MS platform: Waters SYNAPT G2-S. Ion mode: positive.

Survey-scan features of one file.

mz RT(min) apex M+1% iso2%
129.015 0.56 1.6e4 - -
170.093 0.62 1.1e5 - -
130.087 0.62 1.6e4 - -
189.160 0.62 6.8e3 - -
114.067 0.70 4.5e5 - -
118.087 0.70 8.2e4 - -
138.055 0.70 3.6e4 - -
144.103 0.77 2.5e6 6 -
212.103 0.77 2.3e4 - -
124.088 0.77 9.1e3 - -
123.056 0.77 8.7e3 - -
166.085 0.77 7.1e3 - -
182.058 0.77 5.9e3 13 -
110.061 0.85 2.1e5 - -
144.066 0.85 1.4e4 - -
188.103 0.85 1.4e4 - -
100.076 0.85 5.4e3 - -
271.075 0.91 1.7e5 12 3
204.123 0.91 1.3e5 - -
208.043 0.91 6.9e4 11 4
182.028 0.91 6.2e4 9 4
140.017 0.91 5.2e4 8 4
169.036 0.91 4.8e4 - -
254.048 0.91 2.7e4 12 -
225.070 0.91 2.2e4 19 -
166.033 0.91 1.7e4 - -
137.046 0.91 1.4e4 - -
142.087 0.91 9.8e3 - -
150.078 0.91 7.5e3 - -
190.119 0.91 5.9e3 - -
215.017 0.99 8.9e4 7 -
293.057 0.99 4.1e4 13 -
167.057 0.99 3.8e4 - -
393.983 0.99 1.3e4 - -
423.008 0.99 1.2e4 - -
290.135 0.99 1.0e4 - -
236.998 0.99 8.7e3 - -
312.117 0.99 8.4e3 20 -
201.956 0.99 7.5e3 - -
309.030 0.99 7.0e3 - -
226.119 0.99 6.5e3 - -
110.035 0.99 6.5e3 - -
153.041 0.99 6.4e3 - -
202.119 1.05 3.5e4 10 -
262.129 1.05 1.3e4 17 -
160.109 1.10 5.5e4 7 -
367.150 1.10 3.4e4 19 4
136.076 1.10 2.2e4 - -
146.082 1.10 1.4e4 - -
344.059 1.10 1.3e4 - -
123.045 1.10 1.3e4 - -
165.055 1.10 1.2e4 - -
119.050 1.10 1.2e4 - -
235.119 1.10 1.0e4 - -
217.118 1.10 9.7e3 - -
215.139 1.10 7.8e3 - -
130.051 1.10 7.5e3 - -
147.045 1.10 7.2e3 - -
112.076 1.10 6.5e3 - -
199.108 1.10 6.3e3 - -
157.098 1.10 5.8e3 - -
101.060 1.10 5.7e3 - -
171.114 1.10 5.2e3 - -
239.100 1.18 4.8e4 - -
231.084 1.18 1.7e4 - -
216.033 1.18 1.7e4 - -
262.038 1.18 1.6e4 - -
204.135 1.18 9.0e3 - -
284.020 1.18 8.2e3 - -
241.155 1.24 5.0e4 12 -
247.129 1.24 2.0e4 12 -
171.089 1.24 5.8e3 - -
170.093 1.32 1.2e5 8 -
174.124 1.32 6.9e4 9 -
100.076 1.32 1.8e4 - -
136.062 1.32 1.5e4 - -
142.098 1.32 1.5e4 - -
268.104 1.32 1.4e4 30 -
153.067 1.38 1.8e5 7 -
136.040 1.38 3.0e4 - -
330.059 1.38 1.4e4 - -
154.050 1.38 8.8e3 - -
326.087 1.38 5.6e3 - -
137.060 1.38 5.3e3 - -
447.106 1.46 4.4e4 18 -
182.068 1.46 1.9e4 - -
144.066 1.46 1.1e4 - -
291.965 1.46 7.5e3 - -
173.079 1.46 6.3e3 - -
469.088 1.46 5.8e3 - -
343.063 1.52 7.8e4 11 -
276.144 1.52 4.2e4 12 -
257.113 1.52 2.1e4 13 -
275.991 1.52 2.0e4 9 5
239.101 1.52 1.1e4 - -
145.050 1.52 1.1e4 - -
269.974 1.52 1.0e4 10 -
167.032 1.52 8.8e3 - -
166.050 1.52 8.7e3 - -
140.083 1.52 5.7e3 - -
359.037 1.52 5.3e3 - -
196.035 1.52 5.2e3 - -
203.082 1.57 2.3e4 13 -
108.045 1.57 1.3e4 6 -
221.092 1.57 1.2e4 - -
407.115 1.57 1.2e4 16 -
175.087 1.57 9.6e3 - -
396.068 1.57 7.6e3 - -
139.051 1.57 7.0e3 - -
182.081 1.65 7.7e4 11 1
380.095 1.65 6.1e4 14 3
218.139 1.65 2.9e4 - -
493.181 1.65 9.2e3 - -
260.149 1.65 9.2e3 - -
204.064 1.65 7.9e3 - -
597.069 1.65 6.6e3 - -
603.085 1.65 6.5e3 21 -
358.112 1.65 5.6e3 - -
152.071 1.71 2.3e6 7 1
328.103 1.71 6.8e5 - -
350.084 1.71 6.1e5 13 -
110.061 1.71 3.2e5 5 -
366.058 1.71 5.0e4 - -
174.053 1.71 4.9e4 9 -
262.165 1.71 2.9e4 - -
271.075 1.79 4.8e5 11 -
208.043 1.79 2.4e5 - -
182.028 1.79 2.2e5 - -
140.017 1.79 1.8e5 6 -
254.048 1.79 8.7e4 - -
225.069 1.79 7.4e4 - -
167.057 1.79 6.8e4 - -
166.033 1.79 6.5e4 - -
367.150 1.79 6.0e4 - -
293.056 1.79 5.0e4 - -
231.084 1.79 3.9e4 - -
168.065 1.79 9.7e3 - -
112.076 1.79 9.7e3 - -
171.113 1.79 5.8e3 - -
227.103 1.79 5.4e3 - -
120.081 1.85 1.5e5 9 -
180.088 1.85 8.8e4 13 -
166.087 1.85 3.7e4 11 -
103.055 1.85 1.6e4 - -
100.076 1.85 1.5e4 - -
137.046 1.85 1.4e4 - -
169.097 1.85 1.0e4 - -
232.155 1.93 5.6e5 - -
201.124 1.93 1.7e5 - -
148.113 1.93 1.1e5 - -
132.045 1.93 9.9e4 - -
126.092 1.93 9.3e4 - -
121.029 1.93 5.8e4 - -
223.096 1.93 1.2e4 - -
269.111 1.93 1.2e4 - -
104.050 1.93 1.0e4 - -
129.055 1.93 1.0e4 - -
213.124 1.93 8.1e3 - -
192.102 1.93 8.1e3 - -
302.160 1.93 7.6e3 - -
184.097 1.93 7.3e3 - -
254.102 1.93 6.0e3 - -
150.056 1.93 5.3e3 - -
181.072 2.00 1.3e6 - -
247.129 2.00 3.3e5 11 -
188.071 2.00 2.8e5 10 -
146.061 2.00 1.2e5 9 -
132.103 2.00 7.1e4 - -
255.134 2.00 5.7e4 - -
151.039 2.00 4.9e4 - -
144.081 2.00 4.2e4 - -
118.066 2.00 4.0e4 - -
229.119 2.00 2.2e4 - -
136.040 2.00 2.0e4 - -
170.060 2.00 1.9e4 18 -
195.112 2.00 1.8e4 - -
206.045 2.00 1.8e4 - -
286.140 2.00 1.5e4 - -
243.048 2.00 1.4e4 - -
209.128 2.00 1.4e4 - -
229.155 2.00 1.3e4 - -
143.073 2.00 1.0e4 - -
196.096 2.00 7.7e3 - -
198.113 2.00 7.2e3 - -
183.113 2.00 7.2e3 - -
399.126 2.00 6.7e3 - -
123.045 2.00 6.5e3 - -
155.118 2.00 6.2e3 - -
313.086 2.06 5.6e5 - -
208.043 2.06 3.5e5 10 -
166.033 2.06 1.1e5 9 -
271.075 2.06 9.7e4 - -
162.055 2.06 7.9e4 9 -
281.113 2.06 4.3e4 15 -
333.116 2.06 4.1e4 - -
172.039 2.06 3.6e4 - -
385.147 2.06 2.1e4 - -
182.028 2.06 1.9e4 - -
235.108 2.06 1.7e4 - -
253.118 2.06 5.6e3 - -
